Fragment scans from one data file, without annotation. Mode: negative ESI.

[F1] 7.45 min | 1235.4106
strong (>30%): 216.928 300.868 318.877 336.889
medium (5-30%): 96.970 198.919 654.046 799.537
weak (<5%): 87.905 135.072

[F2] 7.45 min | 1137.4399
strong (>30%): 198.918 216.928 300.867 318.877 336.888
medium (5-30%): 83.980 89.068 96.970 187.845 220.221 348.725 571.923 751.261 907.093

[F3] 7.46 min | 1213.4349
strong (>30%): 96.970 198.918 216.929
medium (5-30%): 86.088 149.832 176.936 314.906 342.881 405.788 535.182 1084.763

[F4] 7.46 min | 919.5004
strong (>30%): 96.970 198.918 216.929
medium (5-30%): 78.959
weak (<5%): 489.165 800.877

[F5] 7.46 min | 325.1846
strong (>30%): 325.185
weak (<5%): 78.053 84.978 87.896 123.916 162.083 183.013 201.084 314.088

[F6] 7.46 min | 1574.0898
strong (>30%): 281.249 307.266 773.541 799.549
weak (<5%): 134.735 377.854 488.256

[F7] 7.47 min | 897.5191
strong (>30%): 96.970
medium (5-30%): 78.959 176.936 194.947 281.249 307.265 687.547 799.543
weak (<5%): 168.043

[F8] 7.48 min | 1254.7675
strong (>30%): 524.174 539.224 989.959 1112.639

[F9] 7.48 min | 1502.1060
strong (>30%): 687.547 799.543
medium (5-30%): 150.178 307.266 320.208 684.963 737.283 778.711
weak (<5%): 111.902 113.974 148.895 168.044 192.304

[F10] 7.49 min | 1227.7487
strong (>30%): 107.003 135.936 187.941 221.153 969.605 1142.257 1214.439

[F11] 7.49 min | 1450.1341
strong (>30%): 687.547
medium (5-30%): 168.043

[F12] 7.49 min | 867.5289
strong (>30%): 96.970 164.958
medium (5-30%): 78.959
weak (<5%): 87.918 91.046 163.214 231.796 276.699 286.820 819.557

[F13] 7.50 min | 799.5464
strong (>30%): 96.970 281.249 307.265
medium (5-30%): 78.959 687.547 799.550
weak (<5%): 168.043 279.234

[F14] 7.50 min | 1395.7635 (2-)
strong (>30%): 799.538 800.543
medium (5-30%): 194.946 279.772 433.121 469.780 687.549 688.555 1047.645 1297.382 1964.993 1984.663
weak (<5%): 201.233 229.175 234.290

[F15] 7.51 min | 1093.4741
strong (>30%): 78.959 96.970 799.549
medium (5-30%): 78.879 96.960 148.145 176.936 194.946 241.146 361.319 497.386 498.992 760.945 1081.383

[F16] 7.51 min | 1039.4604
strong (>30%): 300.867 318.878
medium (5-30%): 96.970 121.999 198.918 216.928 859.213

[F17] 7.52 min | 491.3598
strong (>30%): 74.894 99.942 190.019 473.186

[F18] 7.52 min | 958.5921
strong (>30%): 78.959 96.970
weak (<5%): 161.118 668.753 751.751 774.161

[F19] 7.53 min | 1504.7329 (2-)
strong (>30%): 216.928 218.422 250.301 333.290 414.462 478.985 663.458 687.552 721.833 742.296 799.537 800.548 2326.649

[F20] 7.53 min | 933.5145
strong (>30%): 96.960 241.013 255.234 281.249 835.543
medium (5-30%): 152.995 302.326 586.778 658.064 724.901 836.553 905.094

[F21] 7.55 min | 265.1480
strong (>30%): 265.148
medium (5-30%): 96.960
weak (<5%): 112.010 222.024

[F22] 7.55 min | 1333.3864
strong (>30%): 300.866 318.879 336.888
medium (5-30%): 107.862 160.124 216.929 315.169 384.854 453.755 498.246 736.083 927.240

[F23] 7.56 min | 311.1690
strong (>30%): 311.169
weak (<5%): 58.899 108.880 183.012

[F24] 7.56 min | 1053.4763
strong (>30%): 835.538
medium (5-30%): 241.012 255.235 281.249 283.264
weak (<5%): 141.909 152.996 253.218 260.225 295.293 391.224 505.341 572.244 955.486

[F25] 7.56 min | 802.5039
strong (>30%): 96.970
medium (5-30%): 78.959 282.253 308.269
weak (<5%): 281.251 283.255 307.263 309.272

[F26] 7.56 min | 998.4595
strong (>30%): 96.970
medium (5-30%): 78.959 176.936 194.947 802.504
weak (<5%): 87.908 132.943 146.957 244.998 287.768 369.726 379.717 492.159 909.397

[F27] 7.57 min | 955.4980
strong (>30%): 835.537
medium (5-30%): 98.878 150.163 152.996 241.013 255.233 281.249 283.263 717.536 732.724

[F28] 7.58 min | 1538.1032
strong (>30%): 835.540 836.544 1230.478
medium (5-30%): 217.153 339.866 652.378 1141.050

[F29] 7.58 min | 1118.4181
strong (>30%): 96.970 198.918 216.929
medium (5-30%): 78.959 314.904
weak (<5%): 78.018 176.937 194.948 208.960 256.763 501.090 936.358

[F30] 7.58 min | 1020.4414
strong (>30%): 96.970 198.919 216.929
medium (5-30%): 78.959 176.936
weak (<5%): 105.876 139.918 188.065 194.947 303.881 880.898

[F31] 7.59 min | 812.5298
strong (>30%): 96.970
medium (5-30%): 78.959
weak (<5%): 281.249

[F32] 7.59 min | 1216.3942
strong (>30%): 198.918 216.929
medium (5-30%): 96.969 176.936 194.947 314.908 608.486 641.544 696.203

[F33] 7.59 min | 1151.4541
strong (>30%): 835.538
medium (5-30%): 96.970 99.124 266.947 409.759 463.466 507.922 632.516 786.631

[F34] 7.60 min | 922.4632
strong (>30%): 96.970 198.918 216.929
medium (5-30%): 78.959 98.959 178.208 445.105

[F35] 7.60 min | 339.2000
strong (>30%): 339.200
weak (<5%): 67.073 110.899 166.032 241.773 276.763

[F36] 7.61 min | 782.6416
strong (>30%): 168.043 722.620
medium (5-30%): 78.959
weak (<5%): 62.992 778.242

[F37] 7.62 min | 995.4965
strong (>30%): 78.959 96.970 799.543
medium (5-30%): 114.997 116.061 176.936 194.946 200.776 250.865 367.938 515.461 687.544

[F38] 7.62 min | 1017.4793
strong (>30%): 96.970 198.918 216.928
medium (5-30%): 78.959 103.000 316.946 579.340 650.230 716.543 799.546 822.509

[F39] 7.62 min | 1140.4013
strong (>30%): 300.866 318.877 336.889
medium (5-30%): 78.959 152.940 216.929 226.868 255.314 409.422 449.039 595.446 910.833

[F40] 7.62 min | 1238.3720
strong (>30%): 216.928 300.867 318.876 336.887
medium (5-30%): 88.056 96.970 119.968 123.062 235.136 276.906 392.473 621.402 1219.979 1235.946

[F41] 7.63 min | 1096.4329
strong (>30%): 78.959 96.970 194.946
medium (5-30%): 193.226 198.919 216.929 390.093 504.007 529.989 543.556 672.576 1057.263

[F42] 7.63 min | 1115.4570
strong (>30%): 216.929
medium (5-30%): 89.057 96.854 96.970 198.918 241.133 373.661 590.560

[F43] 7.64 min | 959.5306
strong (>30%): 281.249 861.552
medium (5-30%): 96.960 164.882 181.781 238.246 241.013 919.547

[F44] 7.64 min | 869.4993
strong (>30%): 255.234 305.249 771.519
medium (5-30%): 96.960 693.455
weak (<5%): 152.995 202.766 262.022 408.118

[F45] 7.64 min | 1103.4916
strong (>30%): 885.556
medium (5-30%): 241.013 283.264 303.234
weak (<5%): 299.990 331.193 886.550

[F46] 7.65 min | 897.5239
strong (>30%): 96.960 96.970 281.249 307.265 799.555
medium (5-30%): 78.959 176.936 194.947 279.233 309.281 474.205 687.548 800.562

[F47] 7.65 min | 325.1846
strong (>30%): 325.185
weak (<5%): 55.972 123.940 183.012 252.867 277.328 305.771

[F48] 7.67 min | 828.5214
strong (>30%): 96.970
medium (5-30%): 78.959

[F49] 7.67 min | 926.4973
strong (>30%): 96.970
medium (5-30%): 78.959 176.936 194.947

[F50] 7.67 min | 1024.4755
strong (>30%): 96.970
medium (5-30%): 78.959 176.936 194.946 828.520

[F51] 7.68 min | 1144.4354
strong (>30%): 96.970 198.918 216.929
medium (5-30%): 176.936 314.907
weak (<5%): 194.946 380.679

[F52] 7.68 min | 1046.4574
strong (>30%): 96.970 198.918 216.929
medium (5-30%): 78.959 176.937
weak (<5%): 91.125 95.998 98.964 145.090 194.948 314.907 410.316 533.620 618.830 795.352 1007.812

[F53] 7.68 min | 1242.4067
strong (>30%): 198.919 216.929
medium (5-30%): 96.969 314.906
weak (<5%): 140.819 176.936 194.946 790.454 891.437

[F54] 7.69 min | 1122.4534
strong (>30%): 78.959 96.970 176.936 194.947
medium (5-30%): 740.993 828.516 1112.078
weak (<5%): 280.735 460.897

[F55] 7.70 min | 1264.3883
strong (>30%): 216.929 300.867 318.877 336.889
medium (5-30%): 96.970 198.918 236.102 249.759 417.482 469.461 827.092
weak (<5%): 176.948

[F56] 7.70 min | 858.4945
strong (>30%): 152.996 255.233 281.249 391.227 673.483
medium (5-30%): 78.959 247.897 409.237 417.243 760.517
weak (<5%): 102.902 126.829 194.974 343.105 493.599 747.916

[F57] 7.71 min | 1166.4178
strong (>30%): 216.929 300.867 318.876 336.888
medium (5-30%): 94.036 96.970 114.064 120.054 155.008 198.918 544.148

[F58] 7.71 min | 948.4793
strong (>30%): 78.959 96.970 198.918 216.928
medium (5-30%): 91.922 217.132 227.240 580.017 587.304 800.523 831.484 871.844

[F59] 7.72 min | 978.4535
strong (>30%): 152.996 255.233 673.478 760.523 782.502
medium (5-30%): 78.959 87.900 96.970 137.817 218.991 231.918 281.249 391.227 393.345 409.234 518.253 760.639 867.955

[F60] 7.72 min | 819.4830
strong (>30%): 255.233 721.504
medium (5-30%): 96.960 256.235
weak (<5%): 142.159 144.840 152.997 165.181 169.793 227.203 229.797 459.882 648.446

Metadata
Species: Homo sapiens
Acquired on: Thermo Q Exactive Orbitrap
Material: LNCaP AI cells
Method: negative polarity, reversed-phase C18
Strain: LNCaP AI
Extract: butanol-methanol (1:1)
Sample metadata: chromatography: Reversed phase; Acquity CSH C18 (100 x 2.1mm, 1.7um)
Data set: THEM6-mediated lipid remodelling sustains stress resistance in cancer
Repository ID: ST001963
